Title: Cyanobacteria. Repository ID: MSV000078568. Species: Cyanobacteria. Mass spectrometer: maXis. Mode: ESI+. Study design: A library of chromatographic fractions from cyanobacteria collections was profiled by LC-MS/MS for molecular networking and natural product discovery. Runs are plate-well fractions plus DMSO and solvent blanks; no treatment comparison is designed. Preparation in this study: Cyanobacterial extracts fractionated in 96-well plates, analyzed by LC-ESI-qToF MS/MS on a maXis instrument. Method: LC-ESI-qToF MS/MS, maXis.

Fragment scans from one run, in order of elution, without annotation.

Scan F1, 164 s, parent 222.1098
strong (>30%): 222.110
medium (5-30%): 163.113 220.104 162.973 167.071 125.059 185.025 220.195 154.083 164.118 127.041 138.070 220.145 132.052 162.042 169.110 171.123 101.999 138.974 205.088 123.095 151.039

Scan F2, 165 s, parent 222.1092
strong (>30%): 222.109
medium (5-30%): 163.112 167.070 220.105 162.974 180.984 205.089 144.067 121.101 108.055 187.089 165.022 97.991 122.095 119.035 143.078
weak (<5%): 176.014 139.019 115.039 124.018 154.046 194.076

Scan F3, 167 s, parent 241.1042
strong (>30%): 241.104
medium (5-30%): 162.975 145.101 173.015 204.932 122.062 207.106 128.965 141.073 107.054 117.072 181.021 224.129
weak (<5%): 148.133 154.021 178.088 137.062 192.043 239.083 138.091 209.076 222.010

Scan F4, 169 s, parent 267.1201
strong (>30%): 267.120
medium (5-30%): 265.136 249.111 167.072 140.026 222.066 162.128 164.040 211.066 142.075 129.069 154.058 168.963 177.020 194.057 237.150 107.050 182.073 207.132 131.100 156.096 190.055

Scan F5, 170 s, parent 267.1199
strong (>30%): 267.121
medium (5-30%): 209.077 265.109
weak (<5%): 207.100 193.087 265.142 167.107 174.153 192.074 139.111 72.986 113.062 204.095 158.063 219.066 249.116 109.029 145.101 201.125 211.095 151.113 160.051

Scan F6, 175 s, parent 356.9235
strong (>30%): 354.926 356.924
medium (5-30%): 339.903 341.897
weak (<5%): 201.132 274.013

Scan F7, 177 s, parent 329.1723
strong (>30%): 329.172
medium (5-30%): 327.154 313.180 297.190 306.157 252.181 307.153 117.078 159.118 196.133 156.113 165.060 229.124 245.095 311.210 111.079 199.205 225.127 327.333 129.068 147.076 177.080

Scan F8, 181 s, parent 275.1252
strong (>30%): 275.125
medium (5-30%): 188.050 258.113 229.077 117.069 159.116 245.110 135.104 206.173 164.034 233.111 201.081 238.949 138.091 98.003 133.107 140.110 171.062 207.168 227.108 212.090 243.139

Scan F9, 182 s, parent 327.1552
strong (>30%): 327.155
medium (5-30%): 161.093 233.152 325.158 295.737 325.126 279.107 215.139 247.129 240.968 132.995 141.139 159.083 311.168 183.030 225.173 228.085 286.309 294.171 262.158 284.294 135.039

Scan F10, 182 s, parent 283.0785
strong (>30%): 281.135 283.076
medium (5-30%): 239.087 119.086 205.122 163.072 165.124 227.169 281.181 223.092 244.094 250.153 206.126 95.089 165.168 97.069 137.059 240.984 124.966 175.118 111.042 189.125

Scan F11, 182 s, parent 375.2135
strong (>30%): 375.215 373.200
medium (5-30%): 147.080 194.098 339.081 149.101 161.098 171.134 185.094 146.081 147.118 241.092 251.038 372.179 231.137 160.076 179.035 351.120 285.073 356.342 109.100 168.117

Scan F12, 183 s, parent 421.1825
strong (>30%): 224.111 421.185 259.128 404.223 191.067 317.134 388.232 263.087 205.082 387.174 419.162 250.123 140.055 268.134 375.141 392.227 419.232 419.199 151.035 277.099 251.098 374.214
